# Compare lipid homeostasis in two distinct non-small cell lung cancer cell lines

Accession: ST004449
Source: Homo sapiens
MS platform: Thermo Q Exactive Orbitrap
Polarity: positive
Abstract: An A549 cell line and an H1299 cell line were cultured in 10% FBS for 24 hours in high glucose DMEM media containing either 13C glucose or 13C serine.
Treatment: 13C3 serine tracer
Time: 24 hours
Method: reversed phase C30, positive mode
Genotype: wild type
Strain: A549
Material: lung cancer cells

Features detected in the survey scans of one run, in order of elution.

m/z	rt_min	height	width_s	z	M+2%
798.6904	21.78	1.7e5	14	-	-
402.3569	21.78	1.7e5	49	-	-
1223.1083	21.80	3.1e5	10	1	-
384.2743	21.83	1.8e5	19	-	-
1222.1041	21.84	4.8e5	7	-	-
636.6658	21.84	3.9e5	6	1	-
1251.3527	21.84	1.9e5	3	2	-
1249.8498	21.85	3.9e5	6	1	43
293.1744	21.85	1.9e5	20	-	-
816.7177	21.87	2.8e5	11	-	-
619.6207	21.87	2.6e5	6	-	-
1600.4550	21.87	2.0e5	6	-	-
881.6592	21.87	2.0e5	14	-	-
1548.3873	21.88	7.4e5	6	-	-
903.8857	21.88	5.7e5	10	-	-
1601.4584	21.88	3.9e5	5	1	-
956.8041	21.88	2.4e5	11	-	-
740.6017	21.88	1.8e5	11	-	-
970.9208	21.90	4.0e5	8	-	-
679.6779	21.93	4.4e5	8	-	-
904.8889	21.93	4.0e5	8	-	-
661.6682	21.93	4.0e5	6	-	-
982.9261	21.93	2.1e5	7	-	-
452.2431	21.93	1.8e5	34	-	-
940.8857	21.94	4.7e5	7	1	31
660.6652	21.94	3.9e5	7	-	-
678.6749	21.94	3.8e5	9	-	-
949.8700	21.95	3.7e5	16	1	-
427.2093	21.95	2.2e5	15	-	-
1286.8618	21.95	1.9e5	4	2	-
802.7024	21.95	1.9e5	21	-	-
1230.1685	21.97	6.5e5	7	1	47
994.9285	21.97	3.6e5	7	1	-
1288.3591	21.97	3.3e5	3	-	-
1090.8181	21.98	2.2e5	9	-	-
929.9007	21.98	1.9e5	9	-	-
740.5759	22.01	1.7e5	10	-	-
809.4911	22.03	4.7e5	6	1	-
880.7605	22.04	3.2e5	6	-	-
498.4002	22.04	2.1e5	9	-	-
